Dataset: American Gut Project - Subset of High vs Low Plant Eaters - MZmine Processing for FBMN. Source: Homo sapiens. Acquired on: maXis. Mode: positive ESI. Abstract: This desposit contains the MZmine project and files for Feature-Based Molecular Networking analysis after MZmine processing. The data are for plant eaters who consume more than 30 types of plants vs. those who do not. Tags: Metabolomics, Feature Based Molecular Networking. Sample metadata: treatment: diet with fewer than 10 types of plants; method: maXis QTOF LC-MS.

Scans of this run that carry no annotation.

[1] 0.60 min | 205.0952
91.949;7
100.992;4
101.969;5
104.057;6
114.960;5
115.056;7
117.056;7
118.068;23
119.067;12
130.065;7
137.014;7
142.063;4
143.004;7
143.077;12
146.060;48
146.090;4
147.106;5
152.114;6
158.059;6
158.980;4
159.091;15
163.029;13
170.056;10
178.060;4
184.108;5
187.935;7
187.986;9
188.070;100
189.048;9
205.092;74

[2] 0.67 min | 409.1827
349.182;16
407.189;100
409.182;66

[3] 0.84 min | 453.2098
393.207;11
393.303;5
394.208;5
451.213;100
453.208;99

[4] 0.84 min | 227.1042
95.059;6
105.071;7
107.969;4
114.972;5
116.070;5
127.973;4
128.951;6
139.053;8
143.002;4
154.058;6
161.065;4
163.020;6
163.942;6
164.117;3
175.087;4
179.987;5
180.063;7
181.039;13
181.949;2
189.041;5
194.981;4
203.935;5
204.961;4
205.011;4
205.093;17
207.054;19
221.105;8
225.067;5
225.096;6
227.105;100

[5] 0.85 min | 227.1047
85.065;8
90.946;7
100.990;6
111.012;6
113.965;6
120.035;9
122.122;6
127.977;5
131.976;4
135.043;9
136.931;5
138.964;9
151.989;5
152.053;7
161.065;15
163.029;3
174.984;10
179.976;6
180.122;9
181.039;11
181.134;4
195.056;7
205.087;6
206.010;6
207.056;6
208.973;5
223.049;5
225.034;3
225.066;8
227.102;100

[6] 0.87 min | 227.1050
85.064;9
105.044;10
113.968;13
118.942;22
119.045;9
126.047;9
133.093;7
137.007;5
141.008;13
148.057;11
153.038;8
154.028;8
156.975;7
161.065;16
163.028;18
163.946;8
175.987;6
176.056;5
180.117;9
181.038;14
181.947;12
183.079;9
202.970;10
205.039;5
207.047;11
225.071;16
227.104;100

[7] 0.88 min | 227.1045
99.059;6
136.955;2
145.016;4
145.975;3
148.960;2
159.967;4
159.991;1
161.066;13
163.020;4
164.982;4
165.892;5
167.916;4
176.982;4
179.100;6
181.034;3
181.122;5
181.951;3
183.088;5
184.966;2
186.958;3
189.050;2
202.890;3
207.054;16
217.103;5
227.104;100

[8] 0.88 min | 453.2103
393.207;12
451.216;94
453.208;100

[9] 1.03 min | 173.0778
84.958;57
113.943;19
145.037;16
149.946;20
150.014;14
155.977;10
156.100;30
162.000;13
173.079;100

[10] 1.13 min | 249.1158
129.097;9
135.115;8
136.074;5
139.054;9
163.024;5
163.943;4
171.005;8
174.004;6
177.992;6
186.147;10
189.048;5
196.087;8
205.161;11
206.122;4
207.046;11
208.978;6
220.003;8
221.068;8
232.051;6
249.117;100

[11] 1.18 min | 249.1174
109.101;7
132.099;5
137.040;4
146.991;6
163.027;6
175.020;3
181.036;4
186.042;4
193.063;4
205.021;3
208.054;2
220.034;4
230.122;4
232.914;4
233.091;4
249.117;100

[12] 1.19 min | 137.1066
90.949;7
100.016;12
137.107;100

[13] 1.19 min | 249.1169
119.003;7
126.042;6
130.999;4
145.015;5
161.059;14
174.022;4
174.070;6
181.038;14
187.023;4
189.049;5
205.089;4
221.120;4
227.097;5
249.116;100

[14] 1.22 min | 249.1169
97.100;2
147.117;4
161.063;4
177.023;3
181.040;3
181.133;5
189.033;4
202.029;2
205.041;2
206.090;4
207.055;17
207.983;3
220.031;4
221.075;5
224.965;2
225.059;3
227.105;13
241.038;4
246.824;1
249.116;100

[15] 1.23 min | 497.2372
223.037;4
437.232;10
438.239;4
495.242;91
497.238;100

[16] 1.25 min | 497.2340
437.232;7
438.249;5
495.240;100
497.239;67

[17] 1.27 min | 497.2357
437.235;21
495.240;100
497.238;70

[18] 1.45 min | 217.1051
84.961;9
89.022;4
96.043;6
97.076;7
126.986;7
147.107;7
193.001;5
193.997;11
194.996;13
211.085;8
212.946;4
217.106;100

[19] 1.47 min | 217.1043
84.081;8
125.959;5
128.066;11
143.995;11
151.061;11
151.940;6
165.019;14
173.078;9
173.986;8
174.186;15
174.968;7
194.056;11
194.947;10
211.006;6
217.106;100

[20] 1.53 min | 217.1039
146.973;15
170.919;11
174.968;13
178.914;14
180.145;10
181.124;9
193.949;11
193.983;20
200.927;12
217.103;100

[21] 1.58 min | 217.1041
84.960;9
211.016;9
217.106;100

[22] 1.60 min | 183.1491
85.065;4
97.969;15
113.963;30
115.979;9
118.941;5
131.974;17
141.958;23
156.137;100
157.143;8
159.967;38
177.980;19
183.147;53

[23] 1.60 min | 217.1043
84.956;11
86.094;5
118.917;11
151.042;11
192.969;10
217.105;100

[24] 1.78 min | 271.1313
88.072;11
100.989;9
117.962;11
119.070;10
131.003;11
161.063;14
163.030;18
174.073;8
180.873;10
183.152;5
207.065;7
207.109;9
207.966;7
210.069;11
233.071;7
255.019;13
269.189;6
271.130;100

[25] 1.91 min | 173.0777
84.959;61
87.044;9
90.901;9
102.969;15
115.975;5
117.084;3
125.982;7
129.118;4
129.137;4
129.851;11
131.930;6
136.934;11
138.019;14
138.989;13
145.143;11
149.939;14
149.961;5
153.940;10
167.948;9
173.077;100

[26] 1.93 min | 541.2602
89.060;4
393.205;4
481.261;14
482.257;7
520.239;4
539.267;85
541.261;100

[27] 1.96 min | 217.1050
87.043;13
99.045;12
100.047;5
147.987;8
153.126;6
153.918;7
182.939;9
188.961;6
189.002;9
193.018;9
217.104;100

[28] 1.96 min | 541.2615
125.063;5
143.995;4
305.160;5
349.181;4
481.262;22
539.269;100
541.264;88

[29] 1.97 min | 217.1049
105.046;6
108.958;8
125.987;5
136.939;4
140.116;8
147.975;8
160.030;6
171.985;4
174.187;8
182.051;13
197.919;6
199.073;8
217.104;100

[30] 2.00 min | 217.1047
83.022;11
84.964;12
87.045;13
106.962;11
125.982;5
162.009;7
170.958;12
188.969;11
189.162;16
190.000;22
193.066;19
198.184;12
217.105;100

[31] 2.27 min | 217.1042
81.070;8
106.083;11
118.064;9
156.028;11
187.115;16
195.942;11
200.126;8
204.964;11
207.053;4
217.103;100

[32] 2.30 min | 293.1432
124.988;8
141.977;6
145.025;10
154.982;5
161.014;12
161.062;9
163.028;16
165.165;11
170.964;9
177.046;10
181.038;6
186.054;10
189.046;7
191.023;7
192.037;9
192.125;6
199.093;6
200.959;4
207.048;30
218.092;8
218.140;4
221.075;16
226.130;15
228.054;8
235.086;11
239.897;8
249.120;11
251.076;14
253.187;6
266.909;5
277.093;26
293.145;100

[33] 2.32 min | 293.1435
82.063;8
95.053;13
113.963;7
124.991;5
133.017;11
136.078;10
143.000;9
152.065;12
163.026;38
163.074;6
174.074;7
178.060;7
181.038;51
185.033;9
189.036;16
193.033;6
196.085;9
205.091;10
207.055;20
210.041;8
211.093;12
214.887;6
218.108;9
219.064;10
221.133;8
225.070;15
225.170;8
226.068;18
251.078;61
273.123;8
273.891;7
277.100;21
277.707;5
278.105;9
282.876;6
293.142;100

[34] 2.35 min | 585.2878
525.288;8
526.294;6
583.294;100
585.289;94

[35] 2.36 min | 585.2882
525.286;17
526.293;4
583.294;100
585.288;90

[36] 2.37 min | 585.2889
525.287;14
583.295;100
585.290;90

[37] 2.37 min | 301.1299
89.060;17
98.103;17
103.076;19
118.019;17
118.095;18
121.103;30
125.026;20
132.963;21
134.974;22
135.946;19
144.080;27
147.039;58
151.978;17
160.042;68
178.998;100
181.039;17
182.056;26
183.056;16
193.142;27
205.010;38
205.091;19
221.033;23
222.021;28
225.094;35
235.086;33
235.990;22
236.036;22
244.018;21
248.035;23
258.107;22
276.062;18
277.067;22
286.190;17
292.067;17
293.070;34
299.021;19

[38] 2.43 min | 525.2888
84.044;1
87.043;1
89.058;1
90.064;1
111.076;1
130.076;1
133.088;1
138.052;1
140.104;1
146.095;1
173.090;1
178.998;1
185.085;1
190.107;1
194.072;1
206.073;1
218.082;1
229.072;1
241.038;1
250.088;1
261.132;1
282.877;1
326.128;1
330.178;1
337.064;1
344.086;1
344.820;1
362.926;1
365.190;1
376.114;1
451.947;1
464.931;1
505.314;1
523.229;3
523.271;16
525.288;100

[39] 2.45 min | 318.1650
77.036;1
79.056;1
80.055;4
86.086;2
87.043;2
89.060;13
90.061;2
93.072;1
102.067;3
111.071;3
122.974;1
124.081;3
129.055;3
130.068;2
131.071;2
132.079;2
133.087;9
137.011;1
138.098;2
143.073;1
145.071;1
146.065;2
158.089;2
159.092;3
178.113;1
180.078;2
182.059;1
183.064;2
188.070;1
222.137;1
301.157;3
315.665;1
316.110;3
316.159;13
316.655;3
318.164;100

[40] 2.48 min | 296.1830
80.053;33
87.044;7
88.047;6
89.059;98
90.063;10
95.045;6
95.081;5
102.069;30
111.075;12
116.961;5
118.095;6
120.046;7
124.079;21
129.050;4
133.058;7
133.085;100
136.079;6
142.092;4
146.097;9
147.100;9
151.131;4
154.064;5
176.098;4
177.111;31
178.114;8
182.076;6
184.111;5
209.046;5
211.132;7
232.135;8
237.058;6
248.133;6
251.157;5
265.172;5
266.170;4
291.133;7
